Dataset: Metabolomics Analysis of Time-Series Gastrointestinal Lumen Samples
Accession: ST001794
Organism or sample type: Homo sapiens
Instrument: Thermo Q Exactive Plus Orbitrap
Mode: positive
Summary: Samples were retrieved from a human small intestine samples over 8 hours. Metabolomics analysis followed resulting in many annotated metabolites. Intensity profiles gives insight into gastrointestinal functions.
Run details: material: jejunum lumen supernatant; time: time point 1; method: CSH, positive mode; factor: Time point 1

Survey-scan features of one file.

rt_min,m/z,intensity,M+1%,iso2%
6.41,292.2270,9.0e4,-,-
6.41,164.1369,8.6e4,-,-
6.41,158.0642,8.6e4,-,-
6.41,228.1972,8.1e4,-,-
6.41,217.0988,8.0e4,-,-
6.42,142.0043,3.5e5,-,-
6.42,151.0971,2.4e5,-,-
6.42,196.1186,1.1e5,-,-
6.42,198.1334,8.5e4,-,-
6.42,283.2834,7.2e4,-,-
6.43,198.1970,1.3e5,-,-
6.43,136.1054,8.2e4,-,-
6.44,214.1282,9.0e4,-,-
6.44,215.0353,7.7e4,-,-
6.45,302.3067,7.4e4,-,-
6.46,199.1835,7.9e4,-,-
6.47,260.1522,9.5e4,-,-
6.48,615.4983,9.0e4,-,-
6.49,334.2366,1.4e5,-,-
6.49,482.8580,8.7e4,-,-
6.49,592.8337,7.7e4,-,-
6.50,170.0276,9.3e4,-,-
6.50,336.2311,8.3e4,-,-
6.50,215.0363,8.3e4,-,-
6.51,258.1507,1.7e5,-,-
6.52,356.9106,2.9e5,-,-
6.52,198.1775,2.8e5,-,-
6.52,214.0678,1.9e5,-,-
6.52,492.8858,8.7e4,-,-
6.52,161.0268,8.2e4,-,-
6.53,602.8627,9.5e4,-,-
6.54,196.1805,1.6e5,-,-
6.54,605.4775,9.6e4,-,-
6.55,217.1055,2.3e5,-,-
6.55,422.8834,1.3e5,-,-
6.55,164.9307,1.0e5,-,-
6.55,142.0008,8.7e4,-,-
6.55,600.5221,7.9e4,-,-
6.56,140.0687,1.2e5,-,-
6.56,239.1495,1.2e5,-,-
6.56,432.2400,9.0e4,-,-
6.56,196.1213,1.0e5,-,-
6.56,168.1236,9.0e4,-,-
6.56,641.5138,8.6e4,-,-
6.56,378.2993,8.4e4,-,-
6.57,449.1557,1.0e5,-,-
6.57,332.2209,8.9e4,-,-
6.57,276.1999,7.8e4,-,-
6.58,278.8944,1.6e5,-,-
6.58,158.0199,1.2e5,-,-
6.58,626.3507,1.2e5,-,-
6.58,140.9978,1.1e5,-,-
6.58,178.1345,1.0e5,-,-
6.58,228.2334,9.4e4,-,-
6.58,480.8424,9.1e4,-,-
6.58,157.9923,8.1e4,-,-
6.59,803.5465,4.7e5,63,-
6.59,360.3250,1.0e5,-,-
6.59,321.2607,9.4e4,-,-
6.59,381.2989,8.5e4,-,-
6.59,310.2388,7.8e4,-,-
6.59,186.0545,8.7e4,-,-
6.60,196.1598,1.7e5,-,-
6.60,398.8991,1.2e5,-,-
6.60,157.0841,8.9e4,-,-
6.61,237.0769,1.3e5,-,-
6.61,469.3303,1.2e5,-,-
6.62,196.1809,1.7e5,-,-
6.62,155.1548,7.9e4,-,-
6.63,132.1388,8.0e4,-,-
6.63,320.2573,4.4e5,-,-
6.63,696.6519,1.7e5,48,-
6.63,624.2380,8.6e4,45,-
6.63,567.5749,8.1e4,-,-
6.64,587.5509,5.1e5,39,-
6.64,652.6740,2.8e5,51,-
6.64,124.0874,9.9e4,-,-
6.65,195.1865,1.2e5,-,-
6.65,196.2217,9.9e4,-,-
6.65,213.1918,8.2e4,-,-
6.66,610.6269,2.7e5,43,-
6.66,666.6898,2.5e5,52,-
6.66,569.4350,1.5e5,-,-
6.66,140.9979,1.2e5,-,-
6.66,214.1129,1.7e5,-,-
6.67,252.0467,2.2e5,-,-
6.67,214.0666,1.6e5,-,-
6.67,227.2074,1.0e5,-,-
6.67,136.1054,8.0e4,-,-
6.67,166.0981,7.7e4,-,-
6.68,553.4610,1.7e5,42,-
6.68,548.5058,1.5e5,-,-
6.68,321.2607,9.5e4,-,-
6.68,198.9574,8.7e4,-,-
6.68,215.1506,8.7e4,-,-
6.69,276.1997,1.0e5,-,-
6.69,449.1554,8.4e4,-,-
6.69,200.9528,1.1e5,-,-
6.70,312.2548,8.2e4,-,-
6.71,214.0713,3.2e5,-,-
